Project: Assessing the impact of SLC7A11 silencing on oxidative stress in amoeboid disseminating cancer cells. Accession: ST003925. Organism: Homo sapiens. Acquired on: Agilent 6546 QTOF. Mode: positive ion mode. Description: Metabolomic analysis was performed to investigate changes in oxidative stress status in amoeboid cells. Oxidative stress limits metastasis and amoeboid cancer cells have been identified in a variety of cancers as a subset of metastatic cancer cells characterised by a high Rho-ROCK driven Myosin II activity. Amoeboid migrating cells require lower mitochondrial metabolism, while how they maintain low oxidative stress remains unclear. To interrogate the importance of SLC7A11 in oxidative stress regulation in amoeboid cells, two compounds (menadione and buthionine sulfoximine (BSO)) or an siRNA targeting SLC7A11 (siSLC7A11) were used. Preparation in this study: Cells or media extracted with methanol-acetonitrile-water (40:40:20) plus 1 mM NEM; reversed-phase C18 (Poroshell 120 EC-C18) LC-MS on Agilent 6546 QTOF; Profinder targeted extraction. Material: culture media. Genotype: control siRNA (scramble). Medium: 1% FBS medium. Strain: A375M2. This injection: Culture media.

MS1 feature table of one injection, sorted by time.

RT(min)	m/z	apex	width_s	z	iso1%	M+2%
11.26	523.031	7.6e3	6	-	-	-
11.26	158.056	7.3e3	8	-	-	-
11.26	974.923	6.8e3	5	-	-	-
11.26	115.020	6.5e3	6	-	-	-
11.28	661.225	3.1e4	5	1	35	-
11.28	146.060	2.8e4	9	-	-	-
11.28	202.029	1.8e4	7	-	-	-
11.28	218.045	1.1e4	7	-	-	-
11.28	216.060	1.0e4	5	-	-	-
11.28	147.024	1.0e4	7	-	-	-
11.28	1095.266	8.5e3	4	1	91	-
11.28	172.040	7.8e3	6	-	-	-
11.30	352.123	2.9e4	4	-	-	-
11.30	132.079	2.5e4	5	-	-	-
11.30	913.064	1.7e4	4	-	-	-
11.30	913.126	1.6e4	5	-	-	-
11.30	978.349	1.6e4	4	-	-	-
11.30	1053.452	1.4e4	5	-	-	-
11.30	913.260	1.4e4	5	-	-	-
11.30	130.064	1.4e4	9	-	-	-
11.30	978.065	1.4e4	3	2	94	-
11.30	978.206	1.3e4	7	-	-	-
11.30	978.135	1.3e4	3	-	-	-
11.30	978.420	1.3e4	4	-	-	-
11.30	1141.153	1.2e4	4	-	-	-
11.30	1053.526	1.2e4	3	-	-	-
11.30	1053.610	1.1e4	6	-	-	-
11.30	1053.370	1.0e4	4	-	-	-
11.30	978.496	1.0e4	5	-	-	-
11.30	115.053	9.1e3	6	-	-	-
11.30	856.120	8.6e3	5	-	-	-
11.31	330.140	4.0e4	5	-	-	-
11.31	118.063	1.9e4	6	-	-	-
11.31	144.079	1.4e4	5	-	-	-
11.31	143.071	9.3e3	5	-	-	-
11.53	117.056	1.3e4	6	-	-	-
11.55	330.141	3.5e4	6	1	20	-
11.55	352.122	3.2e4	6	1	23	-
11.55	103.053	3.1e4	6	-	-	-
11.55	130.063	3.0e4	6	-	-	-
11.55	158.082	2.7e4	5	-	-	-
11.55	146.058	2.6e4	6	-	-	-
11.55	132.079	2.3e4	6	-	-	-
11.55	126.053	1.7e4	6	-	-	-
11.55	144.079	1.7e4	6	-	-	-
11.55	146.095	1.6e4	6	-	-	-
11.55	104.048	1.5e4	6	-	-	-
11.55	107.048	1.2e4	6	-	-	-
11.55	115.053	8.3e3	4	-	-	-
11.55	129.068	7.8e3	4	-	-	-
11.55	172.073	7.2e3	4	-	-	-
11.55	192.100	6.2e3	4	-	-	-
11.56	313.112	9.6e3	5	-	-	-
11.65	1502.659	6.5e3	5	-	-	-
11.70	243.084	1.9e4	5	-	-	-
11.78	211.141	7.2e3	21	-	-	-
11.80	1533.572	6.4e3	7	-	-	-
11.90	158.958	7.0e3	22	-	-	-
12.01	335.093	3.7e4	5	-	-	-
12.01	117.055	3.3e4	6	-	-	-
12.01	172.073	2.8e4	7	-	-	-
12.01	217.130	1.8e4	5	-	-	-
12.01	203.114	1.8e4	6	-	-	-
12.01	505.037	1.5e4	6	-	-	-
12.01	105.043	1.4e4	6	-	-	-
12.01	131.047	1.3e4	6	-	-	-
12.03	129.068	2.8e4	7	-	-	-
12.03	107.047	2.3e4	7	-	-	-
12.03	263.134	1.4e4	6	-	-	-
12.03	619.198	1.4e4	5	-	-	-
12.03	192.099	1.3e4	6	-	-	-
12.03	104.055	1.2e4	5	-	-	-
12.03	128.060	1.2e4	5	-	-	-
12.03	102.044	1.1e4	5	-	-	-
12.03	144.078	9.9e3	5	-	-	-
12.13	158.958	7.9e3	17	-	-	-
12.17	211.140	6.8e3	17	-	-	-
12.18	214.914	9.1e3	41	-	-	-
12.20	331.204	7.4e3	9	-	-	-
12.22	196.904	1.1e4	42	-	-	-
12.27	118.918	7.9e3	13	-	-	-
12.32	399.193	1.2e4	5	-	-	-
12.40	274.088	8.0e3	20	-	-	-
12.47	201.066	7.8e3	8	-	-	-
12.47	404.120	6.7e3	5	-	-	-
12.48	663.170	3.9e4	9	1	29	13
12.48	482.155	3.4e4	7	1	21	-
12.48	307.095	1.7e4	9	-	-	-
12.48	644.185	7.2e3	5	-	-	-
12.52	657.224	1.4e4	23	-	-	-
12.80	482.155	2.9e4	6	-	-	-
12.82	307.095	1.8e4	7	-	-	-
12.83	1069.284	2.2e4	7	2	181	-
12.83	1247.307	9.6e3	6	-	-	-
12.83	1070.278	9.0e3	5	-	-	-
12.83	1221.764	7.6e3	8	-	-	-
12.83	1429.851	7.5e3	9	-	-	-
12.83	1074.404	7.1e3	6	2	99	-
12.83	1225.481	6.6e3	5	-	-	-
12.85	1222.036	4.1e4	7	1	30	-
